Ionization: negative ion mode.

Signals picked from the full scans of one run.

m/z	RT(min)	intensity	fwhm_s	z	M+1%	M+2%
134.047	17.46	3.6e4	17	-	-	-
101.025	17.49	4.5e5	14	-	-	-
96.970	17.49	2.0e5	17	-	-	-
392.864	17.51	3.8e4	144	-	-	-
314.887	17.59	6.6e4	169	-	-	-
111.009	17.64	4.1e5	12	-	-	-
121.030	17.64	1.3e5	14	-	-	-
99.009	17.67	5.2e5	20	-	-	-
75.009	17.67	2.1e5	37	-	-	-
99.009	17.77	4.9e5	19	-	-	-
101.025	17.83	4.2e5	9	-	-	-
76.970	17.85	1.4e5	30	-	-	-
132.868	17.85	5.9e4	53	-	-	-
111.009	17.88	3.9e5	14	-	-	-
154.960	17.90	4.7e4	171	-	-	-
254.920	17.96	6.7e4	96	-	-	-
180.959	18.01	8.2e4	227	1	14	-
272.884	18.01	6.6e4	31	-	-	-
354.880	18.01	4.8e4	97	-	-	-
162.961	18.03	3.8e5	37	-	-	-
94.993	18.03	1.9e5	60	-	-	-
88.004	18.03	1.4e5	9	-	-	-
246.930	18.03	6.8e4	71	-	-	-
310.878	18.03	5.8e4	17	-	-	-
376.862	18.03	4.5e4	39	-	-	-
244.906	18.05	6.3e4	40	-	-	-
204.914	18.06	7.8e4	225	-	-	-
312.903	18.06	4.5e4	25	-	-	-
142.999	18.06	4.1e4	16	-	-	-
350.871	18.08	5.3e4	9	-	-	-
416.843	18.10	4.5e4	8	-	-	-
194.906	18.11	3.0e5	33	-	-	-
96.970	18.11	1.8e5	38	-	-	-
88.004	18.11	1.6e5	18	-	-	-
195.906	18.11	4.9e4	30	-	-	-
169.099	18.11	4.8e4	259	-	-	-
418.867	18.11	3.6e4	9	-	-	-
352.895	18.11	3.6e4	10	-	-	-
111.009	18.14	4.1e5	109	-	-	-
116.929	18.14	4.0e5	29	-	-	-
